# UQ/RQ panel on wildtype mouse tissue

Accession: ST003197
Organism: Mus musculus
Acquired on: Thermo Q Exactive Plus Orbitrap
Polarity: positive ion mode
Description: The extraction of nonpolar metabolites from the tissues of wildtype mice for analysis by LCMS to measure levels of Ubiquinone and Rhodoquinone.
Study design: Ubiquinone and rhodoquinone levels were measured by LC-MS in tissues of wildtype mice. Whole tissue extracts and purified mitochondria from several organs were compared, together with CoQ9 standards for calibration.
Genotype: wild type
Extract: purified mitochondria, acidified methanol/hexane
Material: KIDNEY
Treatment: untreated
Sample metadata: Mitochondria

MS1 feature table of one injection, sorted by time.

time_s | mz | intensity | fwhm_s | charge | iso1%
657 | 894.501 | 7.7e4 | 3 | - | -
657 | 848.449 | 5.3e4 | 2 | - | -
657 | 826.445 | 4.5e4 | 1 | - | -
658 | 925.502 | 5.8e4 | 2 | - | -
658 | 798.432 | 7.7e4 | 1 | - | -
658 | 879.564 | 5.3e4 | 1 | - | -
658 | 849.468 | 4.1e4 | 4 | - | -
658 | 846.454 | 3.7e4 | 5 | - | -
658 | 895.497 | 5.7e4 | 1 | - | -
658 | 798.457 | 6.6e4 | 3 | 1 | 59
658 | 913.560 | 5.6e4 | 5 | - | -
658 | 896.500 | 5.6e4 | 5 | - | -
658 | 800.449 | 4.6e4 | 5 | - | -
659 | 893.477 | 5.6e4 | 2 | - | -
659 | 894.498 | 8.2e4 | 4 | - | -
659 | 895.517 | 6.7e4 | 2 | - | -
659 | 968.491 | 4.1e4 | 6 | - | -
659 | 722.599 | 3.6e4 | 10 | - | -
659 | 831.455 | 3.9e4 | 2 | - | -
659 | 822.618 | 1.0e5 | 16 | - | -
659 | 861.532 | 6.6e4 | 2 | - | -
660 | 897.502 | 3.7e4 | 4 | - | -
660 | 826.472 | 4.6e4 | 4 | - | -
660 | 917.479 | 3.6e4 | 2 | - | -
660 | 913.587 | 6.3e4 | 3 | - | -
660 | 848.472 | 4.6e4 | 1 | - | -
660 | 799.461 | 4.3e4 | 2 | - | -
660 | 770.564 | 9.4e4 | 2 | - | -
660 | 927.765 | 5.7e4 | 3 | - | -
660 | 766.250 | 4.9e4 | 18 | - | -
660 | 742.436 | 4.1e4 | 1 | - | -
661 | 856.584 | 5.2e4 | 4 | - | -
661 | 884.519 | 8.4e4 | 2 | - | -
661 | 822.449 | 1.0e5 | 4 | - | -
661 | 893.505 | 5.1e4 | 1 | - | -
661 | 862.487 | 4.6e4 | 3 | - | -
661 | 834.243 | 3.9e4 | 13 | - | -
661 | 852.563 | 5.7e4 | 3 | - | -
661 | 854.569 | 4.1e4 | 2 | - | -
661 | 875.480 | 4.0e4 | 1 | - | -
661 | 908.483 | 3.8e4 | 1 | - | -
662 | 817.712 | 3.9e4 | 6 | - | -
662 | 872.705 | 4.9e4 | 1 | - | -
662 | 792.285 | 4.4e4 | 12 | - | -
662 | 870.466 | 4.3e4 | 4 | - | -
662 | 858.494 | 8.4e4 | 4 | - | -
662 | 895.507 | 6.0e4 | 3 | - | -
662 | 770.578 | 9.4e4 | 1 | - | -
662 | 824.461 | 9.2e4 | 2 | - | -
662 | 799.666 | 4.7e4 | 10 | - | -
662 | 742.436 | 3.9e4 | 3 | - | -
662 | 861.533 | 7.2e4 | 2 | - | -
662 | 758.467 | 7.2e4 | 3 | - | -
662 | 797.604 | 6.4e4 | 3 | - | -
662 | 896.523 | 4.1e4 | 1 | - | -
662 | 852.578 | 5.5e4 | 1 | - | -
662 | 798.585 | 4.3e4 | 8 | - | -
662 | 842.478 | 3.6e4 | 2 | - | -
662 | 881.596 | 3.8e4 | 4 | - | -
663 | 874.715 | 5.7e4 | 1 | - | -
663 | 824.445 | 7.9e4 | 3 | - | -
663 | 766.309 | 4.6e4 | 12 | - | -
663 | 706.550 | 5.4e4 | 3 | - | -
663 | 860.522 | 8.3e4 | 2 | - | -
663 | 706.531 | 5.9e4 | 5 | - | -
663 | 863.563 | 4.4e4 | 1 | - | -
663 | 914.576 | 3.7e4 | 5 | - | -
664 | 772.516 | 1.2e5 | 13 | - | -
664 | 890.602 | 7.5e4 | 20 | - | -
664 | 927.749 | 5.5e4 | 4 | - | -
664 | 848.474 | 4.6e4 | 10 | - | -
664 | 800.559 | 6.2e4 | 5 | - | -
664 | 846.559 | 3.8e4 | 3 | - | -
664 | 927.758 | 5.7e4 | 2 | 1 | 34
664 | 881.595 | 3.7e4 | 4 | - | -
664 | 872.711 | 5.2e4 | 4 | - | -
664 | 927.533 | 3.9e4 | 2 | - | -
664 | 901.559 | 1.2e5 | 15 | - | -
664 | 895.525 | 4.2e4 | 2 | - | -
665 | 949.513 | 4.9e4 | 4 | - | -
665 | 874.479 | 6.0e4 | 4 | 1 | 74
665 | 770.559 | 1.1e5 | 1 | - | -
665 | 797.604 | 7.9e4 | 7 | - | -
665 | 831.579 | 5.8e4 | 5 | - | -
665 | 730.569 | 4.3e4 | 29 | - | -
665 | 822.462 | 4.0e4 | 6 | - | -
665 | 875.727 | 3.9e4 | 1 | - | -
666 | 893.520 | 5.3e4 | 3 | - | -
666 | 758.466 | 7.4e4 | 1 | - | -
666 | 832.244 | 4.6e4 | 8 | - | -
666 | 844.533 | 4.4e4 | 3 | - | -
666 | 846.561 | 4.1e4 | 2 | - | -
666 | 927.535 | 5.0e4 | 3 | - | -
666 | 800.563 | 5.2e4 | 1 | - | -
667 | 874.476 | 6.9e4 | 17 | - | -
667 | 824.461 | 6.3e4 | 1 | - | -
667 | 854.588 | 6.0e4 | 6 | - | -
667 | 852.557 | 5.3e4 | 3 | - | -
667 | 773.519 | 8.8e4 | 30 | - | -
667 | 798.537 | 5.5e4 | 6 | - | -
667 | 830.571 | 1.5e5 | 26 | - | -
667 | 926.543 | 6.9e4 | 11 | - | -
667 | 868.465 | 5.0e4 | 1 | - | -
667 | 824.442 | 5.0e4 | 2 | - | -
667 | 799.677 | 4.8e4 | 1 | - | -
667 | 742.436 | 4.1e4 | 4 | - | -
667 | 772.532 | 1.3e5 | 5 | - | -
667 | 792.892 | 4.3e4 | 1 | - | -
667 | 734.671 | 4.3e4 | 1 | - | -
667 | 965.477 | 4.0e4 | 1 | - | -
668 | 907.593 | 8.2e4 | 1 | - | -
668 | 842.483 | 4.2e4 | 3 | - | -
668 | 772.509 | 1.2e5 | 1 | - | -
668 | 942.486 | 5.6e4 | 3 | - | -
668 | 826.475 | 4.4e4 | 1 | - | -
668 | 950.523 | 4.0e4 | 7 | - | -
668 | 859.519 | 1.2e5 | 1 | - | -
668 | 858.511 | 1.0e5 | 1 | - | -
668 | 894.522 | 4.0e4 | 1 | - | -
668 | 845.562 | 7.9e4 | 19 | - | -
668 | 879.587 | 6.8e4 | 14 | - | -
668 | 852.562 | 5.6e4 | 1 | - | -
668 | 706.530 | 5.6e4 | 5 | - | -
668 | 893.518 | 5.4e4 | 3 | - | -
669 | 831.557 | 7.0e4 | 2 | - | -
669 | 832.247 | 4.3e4 | 5 | - | -
669 | 934.546 | 6.5e4 | 10 | - | -
669 | 875.495 | 3.6e4 | 1 | - | -
669 | 801.553 | 3.6e4 | 8 | - | -
669 | 914.576 | 3.6e4 | 2 | - | -
669 | 770.568 | 1.2e5 | 8 | - | -
669 | 927.521 | 5.0e4 | 2 | - | -
669 | 844.529 | 4.3e4 | 4 | - | -
669 | 870.566 | 3.9e4 | 1 | - | -
669 | 907.628 | 9.0e4 | 12 | 1 | 24
669 | 884.526 | 8.7e4 | 14 | - | -
669 | 863.570 | 4.9e4 | 5 | - | -
669 | 799.676 | 4.7e4 | 1 | - | -
669 | 772.511 | 1.3e5 | 1 | - | -
669 | 800.552 | 6.3e4 | 6 | - | -
669 | 824.447 | 5.2e4 | 1 | - | -
670 | 886.549 | 7.7e4 | 2 | - | -
670 | 925.510 | 1.1e5 | 20 | - | -
670 | 861.546 | 7.8e4 | 13 | - | -
670 | 927.751 | 6.7e4 | 3 | - | -
670 | 854.585 | 6.6e4 | 2 | - | -
670 | 824.464 | 4.9e4 | 2 | - | -
670 | 944.489 | 4.3e4 | 9 | 1 | 67
670 | 871.565 | 4.4e4 | 3 | 1 | 60
670 | 869.552 | 3.9e4 | 7 | - | -
670 | 863.568 | 5.2e4 | 10 | - | -
671 | 886.541 | 6.7e4 | 3 | - | -
671 | 894.522 | 4.2e4 | 1 | - | -
671 | 792.893 | 4.9e4 | 4 | - | -
671 | 949.516 | 6.6e4 | 7 | - | -
671 | 824.442 | 4.6e4 | 2 | - | -
671 | 893.524 | 5.4e4 | 1 | - | -
671 | 927.531 | 5.0e4 | 5 | - | -
671 | 826.491 | 3.7e4 | 2 | - | -
672 | 831.706 | 4.4e4 | 1 | - | -
672 | 772.531 | 1.4e5 | 4 | - | -
672 | 966.483 | 3.8e4 | 2 | - | -
672 | 832.251 | 4.7e4 | 3 | - | -
672 | 871.569 | 3.7e4 | 5 | - | -
673 | 831.576 | 6.2e4 | 3 | - | -
673 | 799.665 | 3.8e4 | 5 | - | -
673 | 852.555 | 5.0e4 | 2 | - | -
673 | 927.760 | 5.7e4 | 2 | - | -
673 | 824.466 | 4.3e4 | 1 | - | -
673 | 614.520 | 3.8e4 | 20 | 1 | 39
673 | 914.587 | 4.1e4 | 4 | - | -
673 | 950.527 | 4.0e4 | 1 | - | -
673 | 886.550 | 7.9e4 | 2 | - | -
673 | 858.512 | 1.0e5 | 1 | - | -
673 | 803.688 | 4.1e4 | 2 | - | -
674 | 894.520 | 4.3e4 | 2 | - | -
674 | 706.550 | 4.2e4 | 2 | - | -
674 | 798.538 | 5.2e4 | 1 | - | -
674 | 950.516 | 3.9e4 | 2 | 1 | 64
674 | 870.559 | 3.6e4 | 3 | - | -
674 | 800.547 | 4.9e4 | 10 | - | -
674 | 841.588 | 3.8e4 | 1 | - | -
674 | 848.474 | 3.6e4 | 4 | - | -
674 | 792.826 | 5.5e4 | 4 | - | -
674 | 846.546 | 3.9e4 | 1 | - | -
674 | 844.534 | 4.0e4 | 3 | - | -
675 | 831.552 | 6.8e4 | 3 | - | -
675 | 881.577 | 4.1e4 | 2 | - | -
675 | 966.482 | 4.1e4 | 3 | - | -
675 | 799.679 | 4.1e4 | 1 | - | -
675 | 914.572 | 3.9e4 | 3 | - | -
676 | 856.573 | 6.3e4 | 13 | 1 | 42
676 | 908.501 | 4.0e4 | 2 | - | -
676 | 832.246 | 4.6e4 | 7 | - | -
676 | 772.509 | 1.2e5 | 1 | - | -
676 | 907.624 | 9.6e4 | 2 | - | -
676 | 831.577 | 5.9e4 | 2 | - | -
676 | 950.508 | 3.8e4 | 3 | - | -
676 | 927.534 | 3.8e4 | 1 | - | -
677 | 858.491 | 9.2e4 | 2 | - | -
